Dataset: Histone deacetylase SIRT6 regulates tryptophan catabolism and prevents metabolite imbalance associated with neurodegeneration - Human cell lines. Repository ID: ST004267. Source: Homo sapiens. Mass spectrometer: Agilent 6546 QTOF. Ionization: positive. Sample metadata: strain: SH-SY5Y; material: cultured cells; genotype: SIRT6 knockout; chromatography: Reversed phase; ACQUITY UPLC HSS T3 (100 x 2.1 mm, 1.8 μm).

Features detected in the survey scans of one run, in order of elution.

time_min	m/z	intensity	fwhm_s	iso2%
8.45	182.190	2.7e4	5	-
8.45	271.151	2.4e4	10	-
8.47	90.977	1.2e5	129	-
8.47	80.948	6.8e4	128	-
8.47	992.687	2.4e4	25	-
8.49	217.155	4.3e4	5	-
8.51	210.110	1.0e5	5	-
8.51	208.097	8.6e4	5	-
8.51	188.128	6.7e4	5	-
8.51	179.064	3.2e4	5	-
8.51	537.151	2.9e4	10	-
8.51	932.707	2.3e4	14	-
8.53	221.115	4.4e4	5	-
8.53	358.268	2.2e4	20	-
8.55	138.055	9.4e4	6	-
8.55	440.148	5.7e4	5	-
8.55	223.094	2.2e4	9	-
8.58	399.027	1.0e5	8	-
8.58	172.043	7.7e4	6	-
8.58	417.037	4.7e4	6	-
8.58	398.171	3.0e4	5	-
8.58	207.159	2.9e4	11	-
8.58	456.986	2.3e4	6	-
8.58	457.989	2.3e4	5	-
8.58	953.888	2.2e4	6	-
8.58	819.424	2.1e4	8	-
8.58	887.623	2.0e4	6	-
8.60	220.097	1.2e5	5	-
8.60	285.131	9.4e4	5	-
8.60	753.083	6.9e4	5	-
8.60	393.019	5.1e4	6	-
8.60	639.227	4.6e4	5	-
8.60	246.021	3.6e4	6	-
8.60	230.046	3.2e4	5	-
8.60	357.261	2.6e4	218	-
8.60	852.159	2.2e4	5	-
8.60	953.828	2.1e4	6	-
8.60	953.712	2.0e4	5	-
8.60	852.278	2.0e4	8	-
8.60	819.498	1.9e4	6	-
8.60	953.770	1.9e4	6	-
8.60	953.946	1.9e4	8	-
8.60	914.969	1.9e4	5	-
8.60	819.541	1.9e4	8	-
8.60	819.380	1.8e4	10	-
8.62	352.132	1.5e5	5	-
8.62	347.082	7.9e4	8	-
8.62	276.063	4.3e4	5	-
8.64	241.105	3.5e4	5	-
8.64	224.126	3.2e4	8	-
8.66	391.072	1.1e5	5	-
8.66	727.207	9.3e4	4	-
8.66	132.077	5.7e4	105	-
8.66	335.139	5.1e4	5	-
8.66	160.043	4.4e4	6	-
8.66	749.188	2.8e4	5	-
8.66	913.021	2.6e4	8	-
8.66	216.549	2.2e4	5	-
8.66	454.163	2.1e4	5	-
8.68	397.080	8.0e4	8	-
8.68	210.112	5.0e4	6	-
8.68	232.094	3.9e4	5	-
8.68	357.087	3.4e4	5	-
8.70	205.083	2.0e4	5	-
8.72	410.138	8.8e4	5	-
8.72	130.123	2.5e4	8	-
8.72	329.153	2.2e4	9	-
8.72	164.143	2.0e4	6	-
8.72	207.099	2.0e4	19	-
8.74	193.084	4.6e4	11	-
8.74	911.862	2.3e4	13	-
8.76	277.118	5.7e4	5	-
8.76	267.157	3.8e4	6	-
8.76	156.042	3.5e4	39	-
8.76	243.120	2.1e4	9	-
8.76	910.558	1.9e4	13	-
8.78	142.123	4.1e4	5	-
8.83	299.109	8.5e4	9	-
8.83	332.243	8.1e4	5	-
8.83	206.081	3.5e4	5	-
8.83	353.047	2.3e4	6	-
8.85	305.155	3.3e4	8	-
8.87	273.167	9.8e4	10	-
8.87	327.135	3.5e4	5	-
8.87	508.118	2.6e4	5	-
8.87	456.125	2.0e4	5	-
8.89	149.045	5.4e4	4	-
8.89	158.961	5.3e4	187	-
8.89	240.193	3.1e4	5	-
8.89	83.060	2.8e4	348	-
8.91	217.106	7.1e4	8	-
8.91	130.159	5.7e4	8	-
8.91	318.227	3.1e4	6	-
8.93	304.157	5.4e4	5	-
8.93	146.165	2.0e4	28	-
8.95	274.201	7.8e4	6	-
8.95	403.092	4.7e4	6	-
8.95	290.142	3.6e4	5	-
8.95	317.193	2.4e4	8	-
8.95	223.094	2.4e4	6	-
8.97	262.238	1.4e5	5	-
8.99	243.088	1.0e5	5	-
8.99	513.147	9.2e4	5	-
8.99	89.060	6.7e4	5	-
8.99	208.191	5.8e4	5	-
8.99	863.145	2.9e4	10	-
8.99	987.259	2.8e4	15	-
8.99	828.499	1.9e4	8	-
9.01	941.384	7.1e4	11	26
9.01	986.165	6.8e4	11	33
9.01	986.117	6.8e4	11	24
9.01	941.339	6.6e4	11	38
9.01	941.430	6.3e4	13	30
9.01	986.069	6.2e4	11	-
9.01	900.455	5.9e4	11	-
9.01	941.519	5.8e4	13	27
9.01	986.022	5.6e4	10	-
9.01	900.411	5.4e4	11	-
9.01	900.542	5.2e4	13	-
9.01	900.585	4.9e4	11	-
9.01	900.368	4.7e4	13	-
9.01	985.974	4.7e4	11	-
9.01	900.324	4.6e4	13	-
9.01	986.354	4.3e4	13	-
9.01	862.937	3.7e4	14	-
9.01	900.673	3.6e4	11	-
9.01	863.020	3.5e4	13	-
9.01	862.894	3.2e4	10	-
9.01	863.103	3.2e4	13	-
9.01	862.978	3.2e4	13	-
9.01	900.759	2.1e4	18	-
9.01	863.230	2.0e4	10	-
9.04	941.475	7.4e4	24	26
9.04	941.293	6.3e4	11	33
9.04	171.101	6.2e4	6	-
9.04	900.499	5.6e4	11	-
9.04	941.248	5.3e4	13	-
9.04	941.202	4.9e4	11	38
9.04	211.094	4.4e4	8	-
9.04	900.630	4.4e4	14	-
9.04	941.157	4.2e4	13	-
9.04	986.402	3.6e4	11	-
9.04	863.062	3.4e4	11	-
9.04	985.925	3.3e4	11	-
9.04	942.203	3.2e4	15	-
9.04	900.716	3.2e4	13	-
9.04	900.281	3.1e4	9	-
9.04	987.210	2.7e4	10	-
9.04	941.110	2.6e4	20	-
9.04	986.449	2.6e4	13	50
9.04	986.498	2.6e4	13	-
9.04	985.877	2.6e4	18	-
9.04	813.826	2.5e4	13	-
9.04	895.069	2.3e4	15	-
9.04	862.853	2.3e4	10	-
9.04	941.703	2.3e4	21	-
9.04	900.804	2.2e4	10	-
9.04	813.895	2.1e4	8	-
9.04	873.351	2.1e4	8	-
9.04	895.024	2.1e4	8	-
9.04	873.407	2.0e4	8	-
9.04	900.237	2.0e4	15	-
9.04	795.739	2.0e4	8	-
9.04	942.795	2.0e4	14	-
9.04	828.538	2.0e4	10	-
9.04	832.822	1.9e4	8	-
9.06	941.567	4.4e4	13	-
9.06	895.146	2.5e4	9	-
9.06	994.445	2.3e4	14	-
9.06	873.377	2.3e4	5	-
9.06	852.572	2.3e4	14	-
9.06	852.521	2.1e4	18	-
9.06	942.609	2.1e4	19	-
9.06	942.012	2.1e4	39	-
9.06	994.525	2.1e4	18	-
9.06	918.094	2.1e4	9	-
9.06	873.257	2.0e4	13	-
9.06	832.794	2.0e4	8	-
9.06	828.579	2.0e4	14	-
9.06	852.632	1.9e4	6	-
9.08	592.331	1.4e5	6	-
9.08	570.349	7.5e4	6	-
9.08	257.136	7.4e4	9	-
9.08	330.227	3.3e4	8	-
9.08	942.147	2.7e4	19	-
9.08	941.062	2.3e4	8	69
9.08	994.459	2.2e4	9	-
9.08	873.333	2.1e4	8	-
9.08	917.916	2.0e4	11	-
9.10	331.208	4.5e4	10	-
9.10	873.198	2.2e4	10	-
9.10	852.464	2.0e4	11	-
9.14	291.069	8.3e4	5	-
9.14	991.932	1.8e4	28	-
9.16	351.101	1.3e5	5	-
9.16	197.115	7.7e4	5	-
9.16	373.082	7.2e4	5	-
9.18	988.412	5.8e4	9	-
9.18	989.061	2.8e4	9	-
9.18	992.584	2.6e4	10	-
